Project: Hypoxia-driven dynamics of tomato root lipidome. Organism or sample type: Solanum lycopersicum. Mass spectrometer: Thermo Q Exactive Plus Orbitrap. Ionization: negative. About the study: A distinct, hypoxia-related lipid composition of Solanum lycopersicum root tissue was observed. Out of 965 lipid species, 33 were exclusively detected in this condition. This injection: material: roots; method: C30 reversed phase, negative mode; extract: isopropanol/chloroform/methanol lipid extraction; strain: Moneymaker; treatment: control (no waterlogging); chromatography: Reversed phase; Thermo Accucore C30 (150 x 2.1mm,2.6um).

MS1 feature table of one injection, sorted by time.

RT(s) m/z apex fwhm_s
4 188.933 3.7e5 7
4 336.859 3.5e5 7
4 178.977 3.1e5 10
4 128.974 2.0e5 13
4 165.993 1.3e5 7
7 180.861 1.1e5 13
7 226.978 8.7e4 14
7 246.852 7.9e4 10
9 206.883 1.1e5 12
9 161.893 9.0e4 16
9 204.882 8.3e4 12
9 230.956 7.1e4 15
9 196.854 6.7e4 10
10 222.878 1.0e5 14
10 219.878 7.3e4 9
10 220.877 6.6e4 13
13 241.914 1.2e5 44
13 176.912 7.7e4 19
14 142.928 5.0e5 8
14 117.935 3.2e5 8
14 115.915 8.1e4 9
14 144.916 6.2e4 9
15 117.918 3.6e5 9
15 134.921 9.5e4 7
15 115.961 8.4e4 8
17 257.909 4.9e5 29
17 100.925 4.8e5 20
17 213.918 2.7e5 38
17 190.921 1.6e5 41
17 119.931 1.1e5 39
17 200.851 1.0e5 36
17 115.880 7.6e4 6
17 228.906 6.8e4 17
17 258.909 6.2e4 22
18 142.928 5.7e5 22
18 117.935 4.0e5 14
18 101.940 2.9e5 41
18 130.928 2.2e5 20
18 259.901 8.8e4 36
18 201.859 7.1e4 36
18 258.901 3.9e5 37
18 213.910 1.5e5 27
18 371.886 8.7e4 16
18 210.916 7.5e4 39
18 301.904 5.6e4 14
19 134.921 1.2e5 4
19 187.926 8.5e4 39
20 128.927 6.8e4 9
20 199.850 4.3e5 36
20 131.914 2.9e5 13
20 115.915 1.2e5 12
20 244.849 9.7e4 22
20 144.916 8.2e4 20
20 112.980 5.7e4 22
21 303.899 3.4e5 36
21 101.923 1.5e5 41
22 197.807 5.2e5 6
22 195.810 3.9e5 7
22 136.890 3.4e5 38
22 205.839 3.3e5 8
22 207.836 3.0e5 8
22 199.804 2.2e5 7
22 209.833 1.0e5 8
22 293.870 9.7e4 17
22 150.889 7.5e4 18
22 321.814 7.1e4 7
22 319.817 6.8e4 10
22 257.819 5.9e4 8
24 200.858 3.2e5 37
24 115.879 9.2e4 12
24 247.880 9.0e4 9
24 144.865 6.7e4 11
24 155.865 5.9e4 8
24 214.909 5.8e4 30
25 146.927 1.3e5 41
25 134.921 1.2e5 6
25 116.924 6.5e4 11
25 191.919 6.1e4 39
27 153.868 1.1e5 9
28 144.977 5.5e4 9
32 116.924 6.3e4 4
33 144.979 6.7e4 14
34 117.918 4.4e5 10
34 115.960 9.0e4 6
34 158.892 5.7e4 3
35 100.925 4.7e5 21
35 117.935 4.2e5 14
36 115.915 1.0e5 23
36 144.917 7.4e4 26
36 120.921 5.9e4 39
37 117.918 3.9e5 3
37 158.892 6.1e4 5
39 115.923 8.3e4 40
40 148.938 1.1e5 13
41 117.918 4.5e5 10
41 119.923 2.0e5 39
41 115.879 1.0e5 14
41 144.866 7.9e4 13
42 197.807 1.4e5 5
42 205.839 1.4e5 5
